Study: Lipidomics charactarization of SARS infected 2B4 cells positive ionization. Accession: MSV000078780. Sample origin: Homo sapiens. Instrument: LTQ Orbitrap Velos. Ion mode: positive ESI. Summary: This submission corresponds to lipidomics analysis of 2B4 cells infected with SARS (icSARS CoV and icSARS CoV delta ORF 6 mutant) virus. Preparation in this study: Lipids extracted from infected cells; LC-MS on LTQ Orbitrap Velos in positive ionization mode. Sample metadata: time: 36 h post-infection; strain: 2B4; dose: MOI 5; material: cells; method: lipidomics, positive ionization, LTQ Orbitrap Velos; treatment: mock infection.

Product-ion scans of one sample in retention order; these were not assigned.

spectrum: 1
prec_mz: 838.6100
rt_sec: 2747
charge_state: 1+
MZ: [184.016, 185.004, 186.009, 262.079, 653.600]
relInt: [66, 14, 4, 3, 100]

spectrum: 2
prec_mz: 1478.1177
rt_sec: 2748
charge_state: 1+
MZ: [692.600, 717.962, 718.646, 732.666, 744.737, 760.654, 774.737, 786.768, 943.782, 1419.240]
relInt: [15, 8, 100, 16, 11, 81, 16, 10, 10, 9]

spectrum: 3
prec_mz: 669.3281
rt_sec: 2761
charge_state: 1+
MZ: [277.294, 295.268, 311.374, 340.004, 544.614, 545.553, 557.385, 613.486, 650.874, 652.270]
relInt: [7, 77, 3, 23, 4, 3, 7, 72, 4, 100]

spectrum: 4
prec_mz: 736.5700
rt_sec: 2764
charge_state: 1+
MZ: [184.034, 185.031, 186.030, 359.329, 378.238, 718.607]
relInt: [100, 30, 14, 2, 7, 5]

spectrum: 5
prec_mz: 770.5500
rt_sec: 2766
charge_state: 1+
MZ: [184.027, 627.632, 628.651, 629.574, 630.524]
relInt: [16, 8, 20, 100, 2]

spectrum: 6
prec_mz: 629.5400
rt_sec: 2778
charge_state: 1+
MZ: [203.220, 204.109, 269.208, 270.211, 271.224, 341.309, 342.299, 343.301, 345.262, 611.455]
relInt: [4, 3, 4, 6, 5, 76, 100, 59, 9, 3]

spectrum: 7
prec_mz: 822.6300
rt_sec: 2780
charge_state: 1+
MZ: [184.016, 184.983, 186.015, 508.464, 639.549, 681.611, 763.565, 804.695]
relInt: [100, 7, 3, 2, 5, 12, 13, 2]

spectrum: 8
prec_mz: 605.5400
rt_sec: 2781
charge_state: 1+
MZ: [247.221, 249.291, 265.228, 266.210, 267.224, 321.254, 341.345, 531.547, 549.344, 587.469]
relInt: [20, 7, 100, 20, 43, 25, 7, 20, 25, 7]

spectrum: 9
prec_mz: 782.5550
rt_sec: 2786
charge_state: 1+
MZ: [184.000, 599.526, 627.559, 641.567, 722.654, 723.526]
relInt: [57, 17, 24, 4, 2, 100]

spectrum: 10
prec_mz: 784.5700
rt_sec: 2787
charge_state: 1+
MZ: [184.019, 184.986, 600.557, 601.652, 629.590, 723.635, 724.550, 725.546]
relInt: [100, 5, 6, 3, 4, 3, 38, 19]

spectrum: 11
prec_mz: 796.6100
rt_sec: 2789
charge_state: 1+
MZ: [184.004, 184.966, 613.549, 653.579, 654.606, 655.602, 737.528]
relInt: [95, 4, 4, 9, 12, 100, 17]

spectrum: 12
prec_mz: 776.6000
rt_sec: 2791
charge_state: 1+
MZ: [184.008, 185.017, 186.024, 385.326, 387.278, 390.270, 392.273, 635.623, 758.590]
relInt: [100, 26, 8, 2, 8, 21, 7, 2, 6]

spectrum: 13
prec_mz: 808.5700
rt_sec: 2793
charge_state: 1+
MZ: [184.024, 184.910, 625.580, 629.629, 653.622, 667.628, 748.643, 749.569, 750.491]
relInt: [100, 4, 17, 4, 12, 4, 2, 90, 3]

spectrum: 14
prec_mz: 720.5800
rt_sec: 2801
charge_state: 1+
MZ: [184.014, 184.995, 186.024, 479.337, 480.340, 577.636, 578.578, 579.570]
relInt: [100, 21, 8, 3, 3, 2, 3, 20]

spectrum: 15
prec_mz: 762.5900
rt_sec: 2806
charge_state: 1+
MZ: [184.028, 185.010, 185.999]
relInt: [100, 27, 10]

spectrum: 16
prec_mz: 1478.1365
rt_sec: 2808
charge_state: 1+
MZ: [718.608, 732.631, 734.607, 744.633, 758.727, 760.622, 774.667, 901.692, 943.740, 1419.118]
relInt: [87, 16, 19, 22, 4, 100, 15, 5, 9, 7]

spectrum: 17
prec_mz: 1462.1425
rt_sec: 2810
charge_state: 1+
MZ: [718.654, 732.638, 744.674, 758.681, 901.679, 927.689, 1403.230]
relInt: [88, 11, 100, 13, 7, 8, 6]

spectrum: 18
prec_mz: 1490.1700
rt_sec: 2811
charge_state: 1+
MZ: [718.580, 744.624, 745.651, 746.652, 758.669, 759.681, 760.662, 771.681, 929.788, 1431.213]
relInt: [6, 80, 85, 100, 14, 14, 12, 8, 6, 7]

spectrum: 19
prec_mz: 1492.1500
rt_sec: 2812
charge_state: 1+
MZ: [718.618, 732.625, 744.690, 745.609, 746.635, 747.748, 748.630, 760.714, 774.627, 788.649]
relInt: [86, 31, 27, 12, 30, 19, 36, 35, 100, 13]

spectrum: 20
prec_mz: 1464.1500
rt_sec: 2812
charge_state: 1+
MZ: [718.645, 719.627, 720.640, 732.633, 733.660, 744.641, 745.649, 746.654, 759.797, 760.673]
relInt: [80, 76, 48, 13, 13, 55, 92, 100, 13, 18]

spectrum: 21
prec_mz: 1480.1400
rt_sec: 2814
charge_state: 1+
MZ: [718.613, 719.637, 720.641, 734.635, 735.630, 745.667, 746.661, 760.659, 761.629, 762.649]
relInt: [50, 90, 63, 29, 20, 24, 31, 66, 100, 60]

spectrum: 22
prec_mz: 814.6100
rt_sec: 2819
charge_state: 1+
MZ: [184.030, 185.008, 186.023, 629.612, 673.590, 755.582, 771.571]
relInt: [100, 25, 6, 17, 2, 5, 2]

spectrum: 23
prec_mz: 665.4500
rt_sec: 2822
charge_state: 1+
MZ: [384.140, 385.143, 439.199, 440.203, 441.205, 495.262, 496.265, 497.268, 552.327, 553.331]
relInt: [8, 6, 13, 41, 40, 15, 73, 100, 8, 15]

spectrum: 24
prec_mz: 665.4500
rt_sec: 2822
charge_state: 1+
MZ: [552.395, 553.391, 608.547, 609.429, 610.282]
relInt: [6, 13, 26, 100, 5]

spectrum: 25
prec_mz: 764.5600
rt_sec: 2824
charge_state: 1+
MZ: [124.999, 184.072, 185.076, 186.076, 187.079, 280.298, 378.274, 387.286]
relInt: [2, 100, 27, 23, 6, 3, 3, 12]

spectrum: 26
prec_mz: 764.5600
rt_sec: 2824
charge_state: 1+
MZ: [184.013, 185.006, 186.008, 378.253, 378.856, 387.292, 404.263, 406.306, 623.542, 746.570]
relInt: [25, 10, 7, 100, 6, 44, 8, 4, 20, 17]

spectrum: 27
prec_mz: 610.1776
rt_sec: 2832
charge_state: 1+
MZ: [149.044, 221.083, 239.093, 281.049, 285.007, 299.059, 355.067, 400.981, 418.992, 497.268]
relInt: [16, 31, 16, 14, 48, 23, 100, 13, 9, 16]

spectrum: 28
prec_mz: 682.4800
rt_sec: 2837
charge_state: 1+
MZ: [264.294, 502.513, 504.596, 520.706, 536.591, 547.577, 558.626, 664.565, 665.586, 673.648]
relInt: [48, 100, 13, 27, 36, 9, 42, 19, 29, 18]

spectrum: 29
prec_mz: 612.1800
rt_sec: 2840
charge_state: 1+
MZ: [149.044, 221.083, 239.093, 285.008, 287.005, 299.059, 301.057, 355.067, 356.068, 357.065]
relInt: [20, 32, 17, 34, 26, 18, 15, 64, 43, 100]

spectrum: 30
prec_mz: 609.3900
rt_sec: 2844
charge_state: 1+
MZ: [355.080, 496.324, 497.310, 552.416, 553.360, 554.037]
relInt: [33, 4, 9, 24, 100, 5]

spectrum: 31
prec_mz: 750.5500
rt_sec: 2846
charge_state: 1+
MZ: [184.015, 184.994, 359.245, 361.244, 364.240, 387.277, 390.269, 392.288, 609.640, 732.562]
relInt: [49, 18, 14, 19, 100, 46, 74, 51, 12, 37]

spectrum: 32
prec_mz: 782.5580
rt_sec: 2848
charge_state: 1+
MZ: [184.009, 599.520, 627.575, 628.434, 641.602, 722.862, 723.522]
relInt: [55, 14, 100, 2, 23, 2, 79]

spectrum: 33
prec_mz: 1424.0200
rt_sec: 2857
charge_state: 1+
MZ: [705.720, 706.632, 718.655, 719.932, 720.607, 732.767, 746.724, 823.793, 901.852, 902.744]
relInt: [18, 83, 100, 11, 32, 11, 14, 10, 20, 17]

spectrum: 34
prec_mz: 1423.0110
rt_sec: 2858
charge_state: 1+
MZ: [679.885, 703.600, 705.662, 718.106, 718.746, 719.799, 720.582, 746.682, 901.755, 903.763]
relInt: [37, 27, 31, 25, 52, 24, 63, 24, 86, 100]

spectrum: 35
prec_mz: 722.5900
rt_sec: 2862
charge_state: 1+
MZ: [184.023, 185.014, 186.025, 364.332, 607.425, 663.491, 705.555]
relInt: [100, 32, 13, 5, 3, 54, 2]

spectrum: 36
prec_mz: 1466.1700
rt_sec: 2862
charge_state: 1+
MZ: [719.662, 720.643, 734.730, 746.655, 747.653, 748.643, 760.670, 903.701, 929.756, 1407.188]
relInt: [13, 83, 14, 100, 19, 11, 17, 8, 8, 9]

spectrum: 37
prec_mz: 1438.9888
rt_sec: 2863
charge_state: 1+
MZ: [692.620, 693.605, 718.625, 719.622, 720.637, 721.694, 732.835, 734.748, 902.846, 1380.193]
relInt: [8, 8, 56, 71, 100, 94, 9, 9, 6, 7]

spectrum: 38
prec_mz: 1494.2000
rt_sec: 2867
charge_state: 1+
MZ: [720.630, 734.626, 746.672, 747.649, 748.646, 760.653, 761.680, 762.682, 774.638, 1435.196]
relInt: [12, 10, 64, 100, 64, 19, 19, 11, 11, 9]

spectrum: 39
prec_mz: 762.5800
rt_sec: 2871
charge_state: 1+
MZ: [184.028, 185.029, 186.030]
relInt: [100, 27, 10]

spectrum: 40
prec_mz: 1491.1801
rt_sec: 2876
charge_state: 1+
MZ: [744.635, 745.636, 746.671, 747.657, 758.669, 759.709, 761.701, 772.671, 773.766, 1432.278]
relInt: [57, 57, 100, 94, 12, 9, 12, 18, 21, 9]

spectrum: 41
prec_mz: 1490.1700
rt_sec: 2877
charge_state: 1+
MZ: [718.616, 720.760, 744.631, 745.642, 746.645, 758.701, 760.679, 772.652, 927.749, 1431.246]
relInt: [10, 7, 69, 5, 100, 12, 11, 18, 8, 7]

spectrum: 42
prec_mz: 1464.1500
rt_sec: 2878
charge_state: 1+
MZ: [718.585, 720.644, 732.651, 734.749, 744.683, 746.661, 758.661, 760.726, 901.661, 1405.136]
relInt: [58, 43, 11, 5, 34, 100, 6, 14, 10, 9]

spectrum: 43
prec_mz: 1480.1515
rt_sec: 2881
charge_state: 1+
MZ: [720.669, 734.673, 746.680, 747.695, 748.664, 760.648, 761.661, 774.740, 943.802, 1421.266]
relInt: [100, 32, 36, 8, 9, 74, 7, 15, 10, 8]

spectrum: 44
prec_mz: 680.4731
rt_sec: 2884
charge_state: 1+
MZ: [311.127, 376.343, 422.271, 495.692, 561.708, 583.575, 623.546, 624.561, 662.692, 663.615]
relInt: [10, 6, 19, 7, 23, 6, 14, 100, 90, 79]

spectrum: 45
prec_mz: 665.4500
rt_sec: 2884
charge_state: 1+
MZ: [552.393, 553.375, 608.531, 609.431, 610.127]
relInt: [6, 13, 27, 100, 5]

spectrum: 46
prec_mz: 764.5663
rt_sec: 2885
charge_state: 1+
MZ: [184.003, 185.001, 186.098, 378.259, 387.247, 404.236, 579.519, 623.488, 663.508, 746.535]
relInt: [47, 14, 16, 100, 44, 15, 10, 73, 9, 24]

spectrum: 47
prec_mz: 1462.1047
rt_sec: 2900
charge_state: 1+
MZ: [716.747, 718.589, 720.620, 732.641, 742.631, 744.590, 746.693, 758.750, 901.726, 927.695]
relInt: [19, 97, 10, 10, 8, 100, 35, 18, 7, 8]

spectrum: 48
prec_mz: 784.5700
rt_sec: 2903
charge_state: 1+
MZ: [184.014, 184.927, 599.550, 600.529, 601.615, 629.580, 643.606, 724.567, 725.555]
relInt: [100, 4, 2, 3, 2, 6, 4, 17, 22]

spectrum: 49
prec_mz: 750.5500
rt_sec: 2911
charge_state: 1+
MZ: [184.008, 184.991, 361.243, 364.239, 387.289, 390.255, 392.281, 609.526, 707.518, 732.576]
relInt: [31, 13, 19, 100, 48, 73, 54, 14, 24, 36]

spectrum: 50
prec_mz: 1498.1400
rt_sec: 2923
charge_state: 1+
MZ: [732.732, 735.654, 738.706, 749.746, 750.635, 762.638, 763.705, 766.821, 780.587, 794.742]
relInt: [55, 83, 51, 75, 55, 66, 100, 72, 57, 55]

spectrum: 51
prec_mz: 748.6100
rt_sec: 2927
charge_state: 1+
MZ: [184.018, 185.014, 185.995, 364.237, 385.277, 730.565]
relInt: [100, 28, 11, 15, 6, 3]

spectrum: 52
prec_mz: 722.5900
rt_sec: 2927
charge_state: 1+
MZ: [124.999, 184.072, 185.076, 186.076]
relInt: [3, 100, 25, 10]

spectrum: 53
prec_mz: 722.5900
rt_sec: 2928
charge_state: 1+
MZ: [184.005, 185.005, 186.004, 359.222, 364.223, 663.479, 704.543, 705.473]
relInt: [100, 30, 13, 4, 11, 13, 2, 4]

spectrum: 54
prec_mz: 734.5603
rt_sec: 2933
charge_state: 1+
MZ: [184.026, 185.022, 294.287, 593.588]
relInt: [100, 4, 13, 4]

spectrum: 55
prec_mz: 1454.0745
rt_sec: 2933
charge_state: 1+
MZ: [719.687, 720.635, 721.648, 733.735, 734.600, 746.670, 747.707, 748.654, 762.699, 1395.136]
relInt: [9, 100, 31, 9, 62, 10, 11, 17, 7, 9]

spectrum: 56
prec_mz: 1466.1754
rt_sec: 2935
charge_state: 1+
MZ: [706.648, 719.684, 720.659, 721.624, 734.682, 746.680, 747.685, 760.689, 929.690, 1407.206]
relInt: [7, 6, 88, 7, 15, 100, 9, 25, 7, 7]

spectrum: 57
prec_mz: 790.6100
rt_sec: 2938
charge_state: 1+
MZ: [184.000, 184.986, 185.990, 406.268, 605.568, 649.537, 731.534, 747.512]
relInt: [100, 22, 6, 5, 15, 12, 3, 7]

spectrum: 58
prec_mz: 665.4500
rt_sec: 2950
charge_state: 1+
MZ: [439.201, 440.202, 441.205, 495.262, 496.265, 497.268, 551.322, 552.328, 553.330, 609.392]
relInt: [3, 13, 14, 12, 72, 100, 3, 23, 58, 13]

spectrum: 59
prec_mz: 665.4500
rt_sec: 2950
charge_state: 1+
MZ: [552.393, 553.393, 608.494, 609.418, 610.208]
relInt: [6, 13, 22, 100, 4]

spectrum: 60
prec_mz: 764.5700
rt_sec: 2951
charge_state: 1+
MZ: [184.072, 185.075, 186.076, 187.080, 387.287]
relInt: [100, 23, 19, 3, 4]
